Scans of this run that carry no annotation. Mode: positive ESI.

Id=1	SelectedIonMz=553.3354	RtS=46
> 244.1265:1000
> 229.1588:403
> 407.2585:204
> 211.1455:173
> 245.1327:164
> 147.0873:142
> 344.1980:139
> 242.0546:133
> 325.2230:133
> 439.2005:133
> 178.0511:130
> 86.0980:111
> 212.1129:111
> 183.1543:108
> 394.1540:105
> 129.0674:102
> 326.1915:102
> 130.0469:99
END

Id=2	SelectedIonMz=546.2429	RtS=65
> 332.1453:1000
> 235.0902:203
> 185.0914:160
> 465.1002:119
> 400.0359:112
> 197.0950:89
> 334.1494:89
> 187.1098:84
> 227.1092:81
> 333.1480:81
> 217.0850:79
> 285.1460:76
> 142.0797:74
> 216.1397:74
> 472.2764:74
> 189.0879:69
> 167.0829:66
> 169.1326:66
END

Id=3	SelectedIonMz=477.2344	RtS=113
> 229.1552:1000
> 214.0556:449
> 151.0630:420
> 150.0560:287
> 249.0923:245
> 157.1004:230
> 217.1143:202
> 230.1584:119
> 185.0908:109
> 245.0900:102
> 70.0614:100
> 183.1525:100
> 168.0645:90
> 238.1228:87
> 378.1246:87
> 312.2151:85
> 469.0002:85
> 244.1329:75
END

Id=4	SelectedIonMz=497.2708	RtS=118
> 230.1158:1000
> 213.0889:240
> 127.0871:162
> 155.0821:112
> 215.1423:110
> 231.1203:110
> 250.1560:110
> 268.1338:102
> 86.0968:84
> 270.0875:82
> 277.1097:76
> 283.1031:76
> 226.1121:73
> 153.1328:71
> 183.1146:71
> 472.1397:71
> 112.0363:67
> 385.3344:65
END

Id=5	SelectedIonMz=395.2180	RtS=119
> 266.1247:1000
> 110.0734:815
> 249.1012:606
> 155.0936:568
> 217.1223:428
> 70.0652:315
> 276.1659:226
> 245.1176:212
> 208.1190:199
> 267.1183:195
> 235.1215:161
> 221.1029:158
> 329.1486:154
> 345.1783:151
> 364.1791:151
> 164.0894:137
> 180.1077:137
> 296.1597:137
END

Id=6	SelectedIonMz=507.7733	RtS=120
> 217.1202:1000
> 314.1711:514
> 266.1284:330
> 346.1496:290
> 328.6961:231
> 474.2086:222
> 191.0835:172
> 226.1215:172
> 237.1185:172
> 344.1736:160
> 70.0645:158
> 363.1806:158
> 279.1316:153
> 246.1191:151
> 448.2782:151
> 110.0709:149
> 446.2138:139
> 208.1098:137
END

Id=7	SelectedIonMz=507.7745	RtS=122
> 314.1721:1000
> 217.1193:986
> 266.1244:364
> 474.2114:303
> 363.1806:281
> 345.1667:244
> 346.1545:242
> 155.0937:214
> 491.2335:189
> 473.2273:175
> 235.1189:155
> 237.1175:141
> 328.6864:124
> 110.0722:119
> 446.2103:115
> 181.1015:108
> 191.0825:107
> 209.0942:106
END

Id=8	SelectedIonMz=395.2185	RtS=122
> 266.1243:1000
> 155.0938:719
> 217.1201:670
> 249.0992:639
> 110.0718:488
> 221.1112:287
> 70.0654:281
> 296.1572:191
> 183.1491:179
> 363.1829:179
> 328.1469:164
> 111.0803:161
> 245.1256:161
> 267.1276:161
> 345.1405:148
> 214.1165:133
> 322.1832:130
> 364.1849:123
END

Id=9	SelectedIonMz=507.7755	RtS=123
> 217.1179:1000
> 314.1726:493
> 363.1800:341
> 266.1257:286
> 474.2099:278
> 345.1662:206
> 191.0826:198
> 110.0724:197
> 346.1525:173
> 473.2220:171
> 155.0940:147
> 328.1846:132
> 70.0662:128
> 208.1066:96
> 249.0973:93
> 218.1245:93
> 364.1845:92
> 237.1191:91
END

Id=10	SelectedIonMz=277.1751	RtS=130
> 183.1504:1000
> 169.1338:598
> 70.0671:570
> 211.1446:467
> 227.1058:347
> 130.0512:232
> 84.0435:217
> 147.0741:183
> 98.0605:179
> 197.1314:179
> 86.0956:177
> 244.1278:143
> 245.1300:133
> 100.0738:120
> 152.0894:120
> 194.1232:120
> 212.1468:112
> 181.1323:109
END

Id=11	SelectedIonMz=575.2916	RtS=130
> 428.2139:1000
> 217.1320:707
> 331.1628:477
> 245.1263:440
> 226.1195:407
> 429.2153:238
> 195.1111:213
> 234.1126:165
> 341.1786:165
> 176.0755:148
> 70.0637:127
> 198.1230:112
> 246.1347:110
> 314.1445:107
> 332.1745:103
> 218.1389:98
> 342.1848:98
> 229.1448:89
END

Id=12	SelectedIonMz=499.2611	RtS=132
> 217.1183:1000
> 346.1522:958
> 474.2116:836
> 314.1735:564
> 446.2120:328
> 169.1358:254
> 155.0868:237
> 352.1569:219
> 363.1782:213
> 181.0977:195
> 272.1401:188
> 364.1776:181
> 295.1250:160
> 110.1246:153
> 138.0468:153
> 180.0906:153
> 345.1792:153
> 490.2186:150
END

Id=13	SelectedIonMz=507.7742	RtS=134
> 314.1733:1000
> 217.1187:823
> 110.0695:407
> 237.1146:387
> 213.1218:351
> 345.1816:335
> 346.1560:335
> 474.2196:306
> 219.1242:294
> 300.1451:286
> 201.1083:250
> 287.1634:250
> 155.0926:238
> 208.1030:230
> 266.1304:226
> 302.7298:226
> 473.2287:222
> 207.1179:206
END

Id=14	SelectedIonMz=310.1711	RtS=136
> 244.1649:1000
> 217.1356:649
> 147.1145:641
> 300.1720:426
> 70.0661:398
> 245.1625:320
> 301.1751:301
> 84.0803:240
> 120.0783:240
> 148.1102:234
> 226.1528:176
> 129.1083:170
> 227.1529:161
> 130.0877:150
> 209.1274:139
> 254.1313:111
> 110.0749:106
> 112.0769:103
END

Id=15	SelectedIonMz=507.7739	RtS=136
> 217.1200:1000
> 363.1810:542
> 314.1709:433
> 474.2133:389
> 345.1657:385
> 266.1273:306
> 235.1167:289
> 181.0990:227
> 346.1616:223
> 208.1077:200
> 209.0930:198
> 491.2309:168
> 218.1237:160
> 335.1864:160
> 227.1231:156
> 328.1680:156
> 286.1438:144
> 296.1667:142
END

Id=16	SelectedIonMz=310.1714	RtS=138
> 244.1666:1000
> 147.1129:581
> 217.1334:527
> 120.0826:440
> 226.1541:249
> 70.0647:232
> 84.0804:217
> 104.0520:148
> 300.1747:147
> 130.0892:141
> 245.1640:137
> 129.1022:128
> 209.1295:94
> 218.1346:87
> 148.1185:65
> 301.1712:57
> 101.1050:50
> 181.1045:49
END

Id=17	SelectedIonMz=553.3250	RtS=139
> 229.1573:1000
> 183.1479:394
> 212.1056:320
> 325.1898:306
> 211.1466:247
> 230.1185:234
> 309.1425:232
> 244.1290:193
> 553.3329:184
> 307.1729:151
> 440.2461:149
> 184.1088:140
> 213.1186:140
> 267.1314:139
> 264.1281:127
> 70.0658:110
> 245.1155:109
> 343.1985:107
END

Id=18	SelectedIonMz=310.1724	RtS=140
> 244.1669:1000
> 217.1347:618
> 147.1143:345
> 70.0657:258
> 120.0809:250
> 226.1535:217
> 245.1656:217
> 84.0799:204
> 130.0869:186
> 104.0536:164
> 300.1706:128
> 129.1051:79
> 153.1036:74
> 218.1320:64
> 181.0989:49
> 121.0885:46
> 125.0747:40
> 227.1516:39
END

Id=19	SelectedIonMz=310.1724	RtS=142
> 244.1674:1000
> 217.1332:646
> 147.1134:507
> 70.0652:476
> 120.0823:426
> 129.1034:247
> 104.0514:180
> 226.1566:162
> 245.1379:140
> 130.0868:134
> 84.0811:118
> 300.1675:115
> 227.1377:106
> 209.1292:97
> 110.0679:88
> 181.1004:73
> 218.1404:57
> 116.0729:52
END

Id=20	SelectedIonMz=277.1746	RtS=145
> 212.1040:1000
> 195.0755:733
> 183.1526:723
> 167.0817:720
> 86.0961:539
> 150.0559:405
> 239.1406:395
> 211.1437:368
> 264.1383:357
> 70.0619:251
> 184.1113:240
> 196.0768:205
> 213.1052:149
> 151.0835:147
> 87.1008:139
> 194.1000:139
> 141.0985:131
> 139.0898:125
END

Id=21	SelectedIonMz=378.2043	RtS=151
> 229.1554:1000
> 70.0663:744
> 167.0840:663
> 183.1517:590
> 212.0993:449
> 86.0962:380
> 203.0674:346
> 309.1453:312
> 230.1616:282
> 184.1115:278
> 157.0632:265
> 201.1261:261
> 120.0791:239
> 197.1313:222
> 166.0796:184
> 158.0703:171
> 195.0750:171
> 263.1409:171
END

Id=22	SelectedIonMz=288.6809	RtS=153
> 110.0737:1000
> 178.1346:391
> 223.1551:323
> 251.1484:293
> 116.0731:154
> 287.0986:147
> 219.9527:143
> 274.1041:135
> 93.0409:124
> 130.0621:124
> 202.1066:124
> 158.0657:120
> 102.0926:117
> 179.1339:117
> 244.0375:117
> 145.1079:113
> 170.0796:109
> 224.1894:102
END

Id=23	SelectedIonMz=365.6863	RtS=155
> 244.1689:1000
> 167.0822:929
> 217.1357:909
> 120.0829:258
> 147.1140:200
> 70.0647:186
> 245.1612:186
> 212.1478:125
> 154.0015:122
> 178.0688:119
> 139.0823:112
> 257.0994:108
> 130.0828:102
> 275.1497:102
> 215.0826:98
> 227.1604:98
> 220.1038:92
> 179.1166:88
END

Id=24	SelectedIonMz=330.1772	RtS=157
> 217.1367:1000
> 169.0986:913
> 298.1578:583
> 141.1053:413
> 245.1313:211
> 270.1602:204
> 70.0633:174
> 120.0800:167
> 72.0801:150
> 199.1158:141
> 142.1085:130
> 183.1184:130
> 227.1045:130
> 316.1703:126
> 225.0965:113
> 271.1717:111
> 102.0537:107
> 86.0982:89
END

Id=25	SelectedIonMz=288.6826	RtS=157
> 110.0729:1000
> 178.1342:595
> 223.1571:439
> 116.0704:193
> 70.0664:137
> 251.1517:124
> 224.1611:122
> 83.0633:116
> 136.0864:103
> 111.0693:99
> 179.1420:86
> 151.0804:81
> 134.0614:75
> 211.1367:75
> 117.0777:66
> 95.0592:62
> 238.1635:62
> 113.9876:60
END

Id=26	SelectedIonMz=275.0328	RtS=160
> 275.0312:1000
> 123.0166:84
> 155.9933:62
> 273.1967:61
> 258.1470:54
> 98.0056:46
> 204.0375:46
> 112.0246:40
> 113.0234:40
> 140.9712:39
> 147.0723:39
> 139.0371:37
> 141.9688:37
> 247.0338:37
> 176.0838:36
> 213.0771:35
> 242.0455:35
> 114.9698:33
END

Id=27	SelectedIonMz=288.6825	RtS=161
> 110.0725:1000
> 223.1563:683
> 178.1326:632
> 116.0714:254
> 251.1504:138
> 179.1401:118
> 224.1599:91
> 93.0457:80
> 206.1329:76
> 86.0939:63
> 252.1530:62
> 286.1812:48
> 182.0749:42
> 248.9172:42
> 70.0645:39
> 121.0424:34
> 180.1505:34
> 109.0738:32
END

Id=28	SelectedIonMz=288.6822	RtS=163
> 110.0701:1000
> 223.1565:424
> 178.1372:267
> 251.1529:185
> 70.0658:179
> 116.0708:122
> 224.1537:119
> 95.0579:104
> 206.1305:92
> 132.0397:83
> 227.1388:64
> 159.0658:55
> 252.1613:55
> 138.0674:53
> 156.0455:53
> 167.0835:53
> 86.0984:52
> 93.0443:49
END

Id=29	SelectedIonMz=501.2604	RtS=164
> 230.1138:1000
> 155.0827:388
> 136.0767:369
> 217.1318:369
> 233.1266:340
> 337.2240:275
> 390.1794:265
> 231.1187:256
> 70.0667:236
> 213.0913:236
> 261.1276:220
> 329.1818:204
> 86.0984:201
> 365.2160:201
> 415.2235:184
> 216.1030:146
> 302.1578:142
> 238.1185:129
END

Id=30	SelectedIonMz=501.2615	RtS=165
> 230.1138:1000
> 337.2238:400
> 233.1291:244
> 70.0650:240
> 155.0826:236
> 136.0760:230
> 213.0916:219
> 183.1490:217
> 245.1306:216
> 217.1360:212
> 229.1013:195
> 261.1271:138
> 240.1714:122
> 120.0786:109
> 252.1359:108
> 301.1933:101
> 408.1938:101
> 365.2255:94
END

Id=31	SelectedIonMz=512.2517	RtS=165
> 217.1316:1000
> 136.0735:990
> 230.1172:682
> 359.2036:599
> 233.1269:474
> 252.1030:385
> 261.1248:385
> 337.2245:385
> 155.0886:375
> 502.2567:312
> 120.0812:292
> 360.2074:292
> 229.1563:276
> 215.1282:260
> 253.0841:260
> 460.2336:255
> 70.0667:250
> 166.0878:250
END

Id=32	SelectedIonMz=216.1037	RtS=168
> 198.0900:1000
> 183.0648:494
> 172.0743:364
> 184.0762:314
> 199.0938:289
> 182.0959:236
> 186.0561:193
> 162.0551:180
> 216.1057:174
> 171.0643:138
> 170.0625:102
> 167.0750:90
> 146.0637:84
> 156.0810:84
> 176.0753:75
> 178.0687:73
> 186.1632:67
> 159.0714:65
END

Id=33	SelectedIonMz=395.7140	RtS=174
> 217.1318:1000
> 136.0760:902
> 245.1269:574
> 229.1537:513
> 261.1281:444
> 233.1290:430
> 70.0637:289
> 127.0927:285
> 120.0781:256
> 155.0809:253
> 218.1373:220
> 302.1465:202
> 274.1455:188
> 291.1299:188
> 121.0842:184
> 273.1227:159
> 382.1737:148
> 371.2027:144
END

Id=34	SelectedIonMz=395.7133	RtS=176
> 217.1339:1000
> 136.0736:742
> 233.1232:722
> 261.1256:632
> 70.0654:612
> 229.1541:553
> 245.1301:519
> 155.0795:409
> 120.0789:375
> 318.1491:361
> 302.1451:282
> 127.0883:172
> 218.1331:168
> 119.0496:165
> 174.0680:144
> 197.1350:137
> 244.1328:131
> 173.0686:127
END

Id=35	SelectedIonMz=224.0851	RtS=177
> 179.0602:1000
> 207.0555:785
> 208.0574:277
> 180.0605:177
> 152.0455:111
> 128.0632:101
> 153.0536:90
> 198.0722:90
> 129.0607:87
> 182.0806:82
> 111.0465:79
> 195.0949:73
> 171.0368:71
> 170.0628:68
> 181.0802:65
> 210.1285:65
> 224.0842:62
> 148.9569:60
END

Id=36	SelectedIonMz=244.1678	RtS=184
> 244.1689:1000
> 159.0694:328
> 160.0717:193
> 158.0641:171
> 184.0724:100
> 186.0757:78
> 173.0792:68
> 197.0859:68
> 198.1074:64
> 200.0952:56
> 242.1510:49
> 175.0577:46
> 185.0904:46
> 172.0679:39
END

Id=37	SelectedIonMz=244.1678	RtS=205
> 244.1683:1000
> 159.0689:593
> 184.0739:266
> 172.0797:185
> 158.0597:133
> 160.0701:98
> 130.0689:95
> 146.0629:78
> 242.1546:69
> 185.0771:68
> 186.0870:67
> 145.0535:66
> 162.0538:58
> 188.0576:52
> 175.0632:47
> 171.9880:45
> 183.0692:42
> 171.0613:38
END

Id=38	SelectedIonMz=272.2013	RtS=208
> 272.2026:1000
> 159.0652:648
> 270.1850:395
> 172.0752:262
> 184.0769:204
> 185.0815:136
> 175.0614:133
> 186.0845:131
> 146.0586:119
> 160.0690:116
> 188.0637:90
> 83.0732:77
> 173.0791:77
> 198.0884:77
> 120.9649:60
> 231.1231:60
> 158.0619:58
> 256.1312:54
END

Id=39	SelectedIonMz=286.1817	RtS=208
> 286.1830:1000
> 270.1872:345
> 175.0619:332
> 159.0701:243
> 186.0866:216
> 173.0766:203
> 198.0957:199
> 199.0985:199
> 158.0539:193
> 160.0760:189
> 197.0742:133
> 284.2059:133
> 184.0768:123
> 216.0460:123
> 240.1644:120
> 210.0910:106
> 192.0711:103
> 176.0580:100
END

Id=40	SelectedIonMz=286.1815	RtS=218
> 286.1841:1000
> 159.0668:803
> 270.1855:579
> 172.0758:421
> 198.0901:319
> 184.0757:285
> 284.2016:185
> 160.0762:174
> 185.0860:171
> 174.0770:137
> 212.1126:134
> 175.0653:130
> 199.0959:127
> 240.1492:123
> 183.0681:120
> 173.0905:116
> 201.0797:104
> 162.0483:100
END

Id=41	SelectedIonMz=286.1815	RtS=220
> 286.1804:1000
> 270.1906:770
> 159.0686:618
> 184.0745:382
> 172.0780:351
> 175.0629:303
> 160.0776:225
> 198.0899:213
> 162.0563:184
> 174.0598:151
> 284.2029:146
> 188.0701:139
> 186.0908:138
> 158.0602:126
> 214.1302:89
> 183.0714:77
> 202.0854:77
> 185.0835:76
END

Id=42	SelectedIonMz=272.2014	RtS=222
> 272.2025:1000
> 159.0692:515
> 184.0771:417
> 270.1859:407
> 172.0780:238
> 185.0822:216
> 186.0894:83
> 160.0718:58
> 198.0875:57
> 175.0630:52
> 168.0801:37
> 130.0621:31
> 162.0603:31
> 158.0608:30
> 115.0618:25
> 147.0942:21
> 145.0464:19
> 173.0792:18
END

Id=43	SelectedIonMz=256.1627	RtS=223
> 175.0595:1000
> 186.0572:936
> 185.0818:786
> 174.0589:771
> 198.0929:686
> 172.0781:636
> 159.0715:607
> 158.0545:386
> 216.1461:371
> 256.1638:364
> 144.0455:357
> 184.0767:357
> 183.0691:314
> 214.1271:264
> 133.0598:243
> 156.0955:243
> 211.0883:229
> 188.0644:221
END

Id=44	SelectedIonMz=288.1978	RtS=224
> 270.1868:1000
> 159.0683:468
> 288.1966:222
> 198.0899:156
> 271.1871:138
> 172.0760:125
> 184.0771:121
> 286.1817:117
> 160.0759:69
> 175.0626:62
> 158.0580:39
> 186.0950:37
> 173.0810:35
> 272.1879:33
> 183.0688:32
> 199.0992:31
> 174.0538:31
> 176.0669:28
END

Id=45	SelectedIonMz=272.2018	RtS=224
> 272.2013:1000
> 270.1857:450
> 159.0676:410
> 184.0763:294
> 172.0758:240
> 185.0825:167
> 160.0731:85
> 186.0887:82
> 168.0799:60
> 200.1034:42
> 162.0554:41
> 158.0662:36
> 199.0943:36
> 175.0627:35
> 198.0917:34
> 173.0800:32
> 146.0591:23
> 131.0744:22
END

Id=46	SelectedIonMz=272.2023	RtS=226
> 272.2014:1000
> 159.0677:520
> 270.1855:413
> 184.0754:323
> 172.0766:238
> 185.0841:238
> 186.0892:95
> 168.0757:68
> 173.0791:66
> 160.0710:54
> 158.0604:34
> 174.0861:28
> 175.0627:26
> 183.0668:26
> 169.0830:19
> 270.0461:19
> 214.1203:13
> 188.0704:13
END

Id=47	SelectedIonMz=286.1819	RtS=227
> 286.1807:1000
> 159.0676:612
> 270.1862:539
> 172.0762:324
> 184.0753:277
> 198.0896:253
> 186.0923:247
> 284.2015:218
> 162.0557:178
> 146.0689:126
> 174.0593:123
> 226.1240:123
> 175.0650:119
> 268.1779:115
> 176.0730:114
> 160.0689:106
> 199.0991:104
> 183.0649:86
END

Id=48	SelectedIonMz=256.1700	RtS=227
> 198.0921:1000
> 184.0773:710
> 183.0663:532
> 159.0688:460
> 175.0642:316
> 186.0594:293
> 172.0753:271
> 146.0588:242
> 212.1064:209
> 162.0553:180
> 156.0803:176
> 174.0557:147
> 158.0621:135
> 199.0957:124
> 147.0715:121
> 202.0855:83
> 145.0518:81
> 182.0975:80
END

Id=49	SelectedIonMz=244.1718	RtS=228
> 244.1706:1000
> 159.0686:627
> 184.0766:492
> 242.1563:375
> 185.0829:272
> 172.0769:240
> 160.0736:104
> 186.0889:88
> 173.0812:62
> 168.0806:61
> 198.0933:55
> 175.0618:54
> 158.0634:38
> 145.0526:23
> 170.0625:20
> 183.0680:19
> 130.0652:18
> 169.0855:13
END

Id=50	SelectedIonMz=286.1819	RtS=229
> 286.1833:1000
> 159.0685:819
> 198.0916:816
> 184.0767:280
> 160.0777:265
> 162.0573:244
> 270.1855:240
> 284.1992:157
> 185.0789:154
> 212.1078:148
> 158.0601:142
> 200.0651:132
> 172.0750:125
> 199.1003:109
> 213.1079:92
> 233.9034:88
> 185.1422:83
> 146.0536:79
END

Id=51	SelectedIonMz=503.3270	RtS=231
> 244.1698:1000
> 260.1658:197
> 245.1748:130
> 261.1624:40
> 242.1504:31
END

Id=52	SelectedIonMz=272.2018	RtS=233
> 272.2020:1000
> 270.1849:393
> 159.0675:365
> 184.0759:256
> 172.0757:211
> 185.0825:109
> 186.0880:62
> 173.0791:58
> 160.0706:52
> 168.0820:42
> 175.0628:42
> 158.0627:39
> 198.0910:23
> 187.0942:21
> 200.1071:15
> 120.0481:12
> 214.1157:11
> 131.0668:10
END

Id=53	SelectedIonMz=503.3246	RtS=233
> 244.1695:1000
> 260.1654:313
> 245.1803:186
> 246.1624:154
> 242.1541:119
> 153.1310:110
> 261.1683:107
> 221.2015:101
> 259.1880:99
> 354.2523:93
> 144.0648:75
> 426.1785:75
> 162.9232:72
> 434.0445:72
> 154.1355:70
> 355.1768:70
> 171.1447:61
> 258.1525:61
END

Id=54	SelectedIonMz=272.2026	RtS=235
> 272.2028:1000
> 159.0679:393
> 270.1872:382
> 184.0764:226
> 172.0763:184
> 185.0831:157
> 186.0906:118
> 160.0709:68
> 173.0826:46
> 168.0788:41
> 175.0620:39
> 198.0946:21
> 200.1044:17
> 147.0664:16
> 199.0958:14
> 130.0678:12
> 170.0600:11
> 189.0791:11
END

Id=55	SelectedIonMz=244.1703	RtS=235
> 159.0661:1000
> 244.1698:967
> 172.0742:343
> 160.0697:205
> 184.0776:156
> 242.1609:125
> 213.0767:83
> 204.0462:62
> 176.0581:61
> 120.0552:59
> 200.0684:59
> 173.0809:51
> 188.0637:51
> 130.0647:50
> 147.0643:50
> 158.0619:46
> 186.0533:44
> 202.0984:44
END

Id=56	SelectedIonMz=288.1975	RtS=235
> 288.1954:1000
> 286.1832:326
> 159.0698:262
> 162.0540:169
> 184.0764:132
> 198.0914:116
> 175.0645:109
> 188.0708:84
> 160.0762:66
> 172.0779:63
> 186.0949:63
> 158.0595:62
> 183.0689:51
> 174.0532:47
> 176.0677:44
> 147.0619:42
> 199.1017:38
> 146.0602:32
END

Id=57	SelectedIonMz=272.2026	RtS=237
> 272.2026:1000
> 159.0684:690
> 270.1870:442
> 184.0764:355
> 172.0759:277
> 185.0823:157
> 160.0721:118
> 186.0870:79
> 168.0801:78
> 173.0819:63
> 198.0891:51
> 175.0631:43
> 158.0607:28
> 183.0626:26
> 187.0982:19
> 130.0677:18
> 188.0677:17
> 156.0798:17
END

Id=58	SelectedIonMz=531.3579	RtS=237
> 270.1844:1000
> 272.2021:875
> 260.1673:254
> 271.1919:187
> 273.2022:152
> 274.1841:86
> 261.1692:72
> 490.1470:42
> 159.0691:39
> 185.0860:34
> 528.3035:32
> 394.3066:31
> 258.1528:29
> 300.1833:27
> 376.9576:26
> 263.0304:25
> 378.2458:24
> 280.0453:23
END

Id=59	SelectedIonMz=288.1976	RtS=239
> 288.1971:1000
> 286.1809:360
> 159.0686:342
> 175.0633:205
> 172.0761:144
> 184.0739:123
> 188.0715:107
> 162.0555:101
> 186.0872:93
> 198.0918:84
> 158.0572:63
> 146.0626:58
> 212.1117:44
> 176.0651:42
> 174.0560:38
> 242.1556:38
> 160.0730:37
> 200.0751:37
END

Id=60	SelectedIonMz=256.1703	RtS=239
> 175.0624:1000
> 186.0549:893
> 159.0660:827
> 172.0765:481
> 184.0768:329
> 256.1730:213
> 185.0857:203
> 173.0837:192
> 147.0694:180
> 202.0844:180
> 198.0899:171
> 200.0753:147
> 174.0574:124
> 188.0687:117
> 146.0548:98
> 176.0709:93
> 154.8013:77
> 158.0621:77
END

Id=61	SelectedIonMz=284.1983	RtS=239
> 198.0906:1000
> 159.0673:761
> 175.0645:701
> 184.0788:491
> 284.1986:322
> 160.0740:231
> 212.1003:223
> 146.0597:218
> 158.0573:218
> 185.0794:216
> 174.0537:213
> 172.0770:187
> 186.0802:153
> 176.0707:151
> 200.0721:143
> 173.0768:135
> 240.1440:130
> 162.0578:125
END

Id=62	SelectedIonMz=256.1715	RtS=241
> 186.0558:1000
> 175.0637:629
> 159.0690:609
> 172.0769:430
> 146.0638:364
> 184.0747:304
> 147.0688:229
> 188.0693:211
> 256.1712:203
> 173.0808:175
> 201.0782:139
> 185.0824:102
> 227.0906:91
> 130.0620:88
> 200.0775:88
> 174.0548:85
> 202.0937:84
> 145.0463:75
END

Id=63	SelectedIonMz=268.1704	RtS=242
> 184.0758:1000
> 185.0829:432
> 159.0674:424
> 172.0755:257
> 168.0822:190
> 198.0923:180
> 186.0885:88
> 160.0746:75
> 158.0595:32
> 173.0806:32
> 176.0687:28
> 242.1449:21
END

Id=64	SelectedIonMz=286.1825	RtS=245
> 286.1813:1000
> 159.0678:782
> 198.0910:312
> 175.0644:272
> 184.0773:252
> 172.0772:243
> 158.0609:203
> 186.0898:163
> 160.0763:153
> 284.1966:146
> 188.0685:135
> 212.1103:135
> 162.0555:118
> 185.0810:117
> 240.1353:93
> 173.0791:87
> 176.0667:84
> 200.0988:77
END

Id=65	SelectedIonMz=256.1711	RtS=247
> 256.1716:1000
> 186.0588:715
> 175.0635:634
> 159.0691:524
> 184.0769:518
> 185.0831:444
> 172.0764:210
> 188.0658:206
> 168.0817:110
> 174.0546:103
> 146.0637:100
> 160.0804:80
> 198.0932:77
> 200.0736:77
> 201.0759:68
> 158.0624:64
> 173.0858:60
> 147.0669:59
END

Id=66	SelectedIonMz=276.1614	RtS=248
> 274.1840:1000
> 175.0642:759
> 273.2070:246
> 159.0698:192
> 160.0734:188
> 276.1625:184
> 188.0686:111
> 172.0737:85
> 186.0917:85
> 176.0695:83
> 147.0684:64
> 146.0615:57
> 189.0739:55
> 202.0880:53
> 162.0598:52
> 203.0936:40
> 145.0487:36
> 187.0952:35
END

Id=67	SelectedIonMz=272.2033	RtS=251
> 272.2032:1000
> 159.0689:450
> 270.1867:384
> 184.0775:278
> 172.0763:218
> 185.0830:177
> 186.0896:79
> 160.0722:70
> 173.0824:43
> 168.0812:41
> 175.0642:36
> 198.0916:26
> 158.0591:17
> 162.0554:12
> 199.0962:11
> 130.0636:10
> 188.0767:10
> 200.1037:10
END

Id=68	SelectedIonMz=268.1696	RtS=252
> 184.0768:1000
> 185.0846:561
> 159.0681:537
> 172.0753:293
> 186.0917:177
> 198.0926:141
> 168.0826:132
> 199.0956:45
> 160.0751:42
> 173.0827:41
> 183.0681:26
> 200.1041:22
> 212.1069:22
END

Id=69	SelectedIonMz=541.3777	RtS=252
> 270.1853:1000
> 272.2016:915
> 271.1916:240
> 286.1807:110
> 274.1810:96
> 273.2040:88
> 284.2059:60
> 268.1624:47
> 288.1983:36
> 159.0693:30
> 289.1753:26
> 329.0305:25
> 283.1475:24
> 258.1471:23
> 272.0441:21
> 138.0540:20
END

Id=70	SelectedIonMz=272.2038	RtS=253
> 272.2028:1000
> 159.0695:416
> 270.1875:381
> 184.0773:287
> 172.0767:212
> 185.0826:166
> 186.0894:87
> 160.0735:67
> 168.0816:57
> 173.0813:47
> 175.0643:30
> 198.0929:29
> 158.0604:23
> 162.0553:18
> 169.0831:13
> 187.0932:12
> 188.0760:12
> 199.0998:11
END

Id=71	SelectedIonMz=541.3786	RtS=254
> 270.1855:1000
> 272.2004:622
> 271.1870:197
> 273.2095:127
> 286.1819:51
> 284.1997:48
> 258.1424:28
> 274.2006:28
> 159.0653:25
END

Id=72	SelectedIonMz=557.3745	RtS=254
> 270.1863:1000
> 272.2008:835
> 286.1839:700
> 288.1981:374
> 271.1876:186
> 284.2034:171
> 273.2001:111
> 185.0772:99
> 298.2145:89
> 492.4923:85
> 274.1825:77
> 326.6988:70
> 289.2025:64
> 296.1984:56
> 287.1841:50
> 175.0699:44
> 186.0585:41
> 299.2231:41
END

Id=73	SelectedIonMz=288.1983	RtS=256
> 288.1979:1000
> 159.0681:411
> 286.1822:391
> 162.0550:161
> 175.0629:148
> 198.0921:141
> 184.0761:125
> 172.0768:123
> 186.0880:93
> 158.0605:59
> 160.0711:52
> 183.0685:50
> 185.0803:44
> 146.0579:38
> 173.0821:36
> 188.0711:34
> 176.0708:33
> 174.0605:29
END

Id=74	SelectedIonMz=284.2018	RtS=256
> 198.0922:1000
> 159.0684:977
> 284.2014:952
> 184.0758:734
> 172.0760:479
> 158.0588:433
> 160.0737:411
> 175.0626:408
> 162.0558:293
> 185.0839:242
> 183.0666:229
> 174.0552:225
> 212.1093:217
> 226.1204:173
> 186.0648:139
> 199.0976:127
> 176.0726:120
> 202.0879:119
END

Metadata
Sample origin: Pseudomonas aeruginosa
Instrument: microTOF LC
Genotype: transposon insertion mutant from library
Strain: PA14
Extract: ethyl acetate/methanol
Project: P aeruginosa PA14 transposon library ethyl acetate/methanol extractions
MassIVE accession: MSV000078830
